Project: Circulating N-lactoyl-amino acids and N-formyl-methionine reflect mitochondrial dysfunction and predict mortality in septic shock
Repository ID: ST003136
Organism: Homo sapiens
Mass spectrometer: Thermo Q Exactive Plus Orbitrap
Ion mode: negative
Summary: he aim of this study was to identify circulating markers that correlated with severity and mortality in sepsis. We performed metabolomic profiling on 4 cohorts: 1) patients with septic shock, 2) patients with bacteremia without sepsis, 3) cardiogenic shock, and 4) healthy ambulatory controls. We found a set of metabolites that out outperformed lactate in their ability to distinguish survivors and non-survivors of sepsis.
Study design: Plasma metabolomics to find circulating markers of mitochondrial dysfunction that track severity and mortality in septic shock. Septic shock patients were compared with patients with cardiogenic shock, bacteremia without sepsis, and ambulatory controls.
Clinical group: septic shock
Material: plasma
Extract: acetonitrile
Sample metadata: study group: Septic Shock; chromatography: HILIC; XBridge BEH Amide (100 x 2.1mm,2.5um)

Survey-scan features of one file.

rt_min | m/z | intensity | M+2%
3.79 | 165.013 | 1.1e6 | -
3.79 | 150.056 | 9.2e5 | -
3.79 | 233.084 | 8.9e5 | -
3.79 | 195.087 | 7.9e5 | -
3.79 | 96.922 | 7.5e5 | -
3.79 | 520.139 | 5.9e5 | -
3.79 | 237.077 | 4.4e5 | -
3.79 | 315.042 | 3.8e5 | -
3.79 | 356.099 | 3.7e5 | -
3.79 | 525.034 | 2.8e5 | -
3.79 | 243.160 | 2.6e5 | -
3.79 | 168.041 | 2.6e5 | -
3.79 | 383.129 | 2.5e5 | -
3.79 | 283.068 | 2.4e5 | -
3.79 | 369.084 | 2.3e5 | -
3.79 | 157.087 | 2.2e5 | -
3.79 | 232.088 | 2.2e5 | -
3.79 | 141.019 | 2.1e5 | -
3.79 | 195.043 | 2.1e5 | -
3.79 | 259.040 | 2.1e5 | -
3.79 | 232.976 | 1.9e5 | -
3.79 | 631.241 | 1.7e5 | -
3.79 | 347.135 | 1.5e5 | -
3.79 | 324.066 | 1.5e5 | -
3.79 | 163.061 | 1.3e5 | -
3.79 | 176.028 | 1.2e5 | -
3.79 | 164.005 | 1.2e5 | -
3.79 | 115.015 | 1.2e5 | -
3.79 | 339.072 | 1.0e5 | -
3.79 | 297.048 | 9.2e4 | -
3.81 | 277.145 | 9.9e5 | -
3.81 | 381.132 | 8.8e5 | -
3.81 | 348.050 | 8.5e5 | -
3.81 | 268.801 | 3.4e5 | -
3.81 | 233.155 | 2.7e5 | -
3.81 | 350.048 | 2.6e5 | -
3.81 | 130.087 | 2.6e5 | -
3.81 | 266.804 | 2.2e5 | -
3.81 | 261.079 | 2.2e5 | -
3.81 | 597.364 | 2.2e5 | -
3.81 | 204.088 | 2.1e5 | -
3.81 | 99.020 | 1.5e5 | -
3.81 | 343.996 | 1.4e5 | -
3.81 | 453.095 | 1.3e5 | -
3.81 | 173.093 | 1.2e5 | -
3.81 | 214.109 | 1.0e5 | -
3.83 | 96.970 | 7.4e5 | -
3.83 | 473.276 | 7.3e5 | -
3.83 | 135.895 | 7.3e5 | -
3.83 | 305.070 | 6.5e5 | -
3.83 | 273.146 | 5.6e5 | -
3.83 | 230.013 | 4.5e5 | -
3.83 | 152.884 | 4.3e5 | -
3.83 | 116.929 | 4.1e5 | -
3.83 | 150.887 | 4.0e5 | -
3.83 | 132.900 | 3.5e5 | -
3.83 | 220.971 | 2.9e5 | -
3.83 | 210.842 | 2.7e5 | -
3.83 | 137.892 | 2.4e5 | -
3.83 | 311.161 | 2.4e5 | -
3.83 | 504.109 | 2.3e5 | -
3.83 | 570.086 | 2.2e5 | -
3.83 | 459.097 | 2.1e5 | -
3.83 | 280.943 | 2.0e5 | -
3.83 | 399.196 | 1.8e5 | -
3.83 | 242.044 | 1.7e5 | -
3.83 | 221.067 | 1.7e5 | -
3.83 | 194.906 | 1.7e5 | -
3.83 | 160.936 | 1.7e5 | -
3.83 | 341.064 | 1.3e5 | -
3.83 | 448.162 | 1.2e5 | -
3.83 | 144.013 | 1.2e5 | -
3.83 | 480.178 | 1.2e5 | -
3.83 | 166.984 | 1.2e5 | -
3.83 | 393.060 | 1.2e5 | -
3.83 | 272.795 | 7.1e4 | -
3.85 | 181.072 | 1.3e6 | -
3.85 | 343.140 | 1.0e6 | -
3.85 | 121.051 | 9.9e5 | -
3.85 | 82.954 | 8.8e5 | -
3.85 | 429.083 | 8.5e5 | -
3.85 | 251.095 | 8.3e5 | -
3.85 | 159.103 | 8.0e5 | -
3.85 | 229.049 | 6.9e5 | -
3.85 | 319.998 | 6.3e5 | -
3.85 | 330.138 | 4.5e5 | -
3.85 | 231.045 | 4.4e5 | -
3.85 | 372.113 | 4.2e5 | -
3.85 | 224.028 | 3.9e5 | -
3.85 | 296.063 | 3.8e5 | -
3.85 | 84.951 | 3.3e5 | -
3.85 | 267.124 | 3.3e5 | -
3.85 | 286.039 | 3.2e5 | -
3.85 | 379.117 | 3.1e5 | -
3.85 | 372.049 | 2.8e5 | -
3.85 | 100.023 | 2.7e5 | -
3.85 | 227.104 | 2.7e5 | -
3.85 | 441.177 | 2.7e5 | -
3.85 | 270.798 | 2.6e5 | -
3.85 | 465.060 | 2.4e5 | -
3.85 | 476.183 | 2.3e5 | -
3.85 | 216.051 | 2.1e5 | -
3.85 | 321.995 | 2.0e5 | -
3.85 | 201.027 | 1.9e5 | -
3.85 | 208.845 | 1.9e5 | -
3.85 | 297.171 | 1.8e5 | -
3.85 | 289.636 | 1.7e5 | -
3.85 | 456.134 | 1.6e5 | -
3.85 | 259.119 | 1.6e5 | -
3.85 | 354.047 | 1.5e5 | -
3.85 | 173.046 | 1.5e5 | -
3.85 | 580.280 | 1.5e5 | -
3.85 | 213.017 | 1.4e5 | -
3.85 | 154.881 | 1.4e5 | -
3.85 | 354.165 | 1.4e5 | -
3.85 | 95.014 | 1.4e5 | -
3.85 | 222.968 | 1.2e5 | -
3.85 | 389.137 | 1.2e5 | -
3.85 | 126.017 | 1.1e5 | -
3.85 | 284.775 | 1.0e5 | -
3.85 | 303.050 | 9.6e4 | -
3.85 | 317.124 | 9.4e4 | -
3.87 | 298.043 | 1.1e6 | -
3.87 | 545.252 | 9.7e5 | 35
3.87 | 379.044 | 9.0e5 | 31
3.87 | 329.088 | 6.2e5 | -
3.87 | 157.027 | 6.1e5 | -
3.87 | 550.148 | 5.3e5 | -
3.87 | 537.235 | 4.7e5 | -
3.87 | 225.113 | 2.9e5 | -
3.87 | 147.047 | 2.7e5 | -
3.87 | 499.103 | 2.6e5 | -
3.87 | 285.146 | 2.4e5 | -
3.87 | 305.044 | 2.3e5 | -
3.87 | 267.074 | 2.3e5 | -
3.87 | 191.083 | 2.2e5 | -
3.87 | 249.061 | 2.0e5 | -
3.87 | 395.032 | 1.8e5 | -
3.87 | 159.024 | 1.7e5 | -
3.87 | 259.076 | 1.7e5 | -
3.87 | 326.082 | 1.7e5 | -
3.87 | 250.098 | 1.7e5 | -
3.87 | 355.105 | 1.4e5 | -
3.87 | 273.171 | 1.0e5 | -
3.87 | 283.155 | 9.7e4 | -
3.87 | 293.176 | 9.7e4 | -
3.87 | 371.105 | 8.5e4 | -
3.87 | 177.129 | 7.3e4 | -
3.87 | 124.040 | 7.3e4 | -
3.89 | 263.095 | 5.8e5 | -
3.89 | 627.375 | 5.6e5 | -
3.89 | 521.239 | 3.0e5 | -
3.89 | 511.293 | 2.9e5 | -
3.89 | 98.967 | 2.7e5 | -
3.89 | 263.150 | 2.5e5 | -
3.89 | 471.260 | 2.3e5 | -
3.89 | 469.245 | 1.8e5 | -
3.89 | 399.166 | 1.6e5 | -
3.89 | 246.081 | 1.5e5 | -
3.89 | 393.192 | 1.1e5 | -
3.89 | 277.110 | 1.1e5 | -
3.89 | 308.078 | 1.0e5 | -
3.89 | 394.031 | 9.2e4 | -
3.89 | 168.030 | 6.5e4 | -
3.91 | 287.054 | 7.1e5 | -
3.91 | 87.045 | 6.6e5 | -
3.91 | 298.166 | 2.7e5 | -
3.91 | 262.987 | 2.5e5 | -
3.91 | 490.129 | 2.4e5 | -
3.91 | 289.051 | 2.3e5 | -
3.91 | 189.034 | 1.5e5 | -
3.91 | 203.093 | 1.4e5 | -
3.91 | 317.115 | 1.3e5 | -
3.91 | 278.107 | 1.2e5 | -
3.91 | 258.098 | 9.3e4 | -
3.91 | 289.088 | 9.0e4 | -
3.91 | 189.041 | 8.8e4 | -
3.91 | 155.046 | 7.0e4 | -
3.91 | 315.182 | 6.8e4 | -
3.91 | 173.004 | 6.7e4 | -
3.93 | 201.054 | 1.2e6 | 35
3.93 | 220.065 | 1.1e6 | -
3.93 | 223.098 | 1.1e6 | -
3.93 | 525.271 | 1.1e6 | -
3.93 | 229.145 | 7.9e5 | -
3.93 | 233.103 | 5.9e5 | -
3.93 | 361.224 | 4.2e5 | -
3.93 | 287.090 | 2.3e5 | -
3.93 | 159.066 | 2.0e5 | -
3.93 | 124.002 | 1.8e5 | -
3.93 | 321.064 | 1.7e5 | -
3.93 | 397.200 | 1.7e5 | -
3.93 | 561.247 | 1.4e5 | -
3.93 | 269.140 | 9.8e4 | -
3.93 | 255.114 | 9.5e4 | -
3.93 | 262.076 | 8.2e4 | -
3.93 | 259.101 | 8.1e4 | -
3.93 | 161.082 | 8.1e4 | -
3.93 | 205.062 | 8.0e4 | -
3.93 | 189.077 | 5.4e4 | -
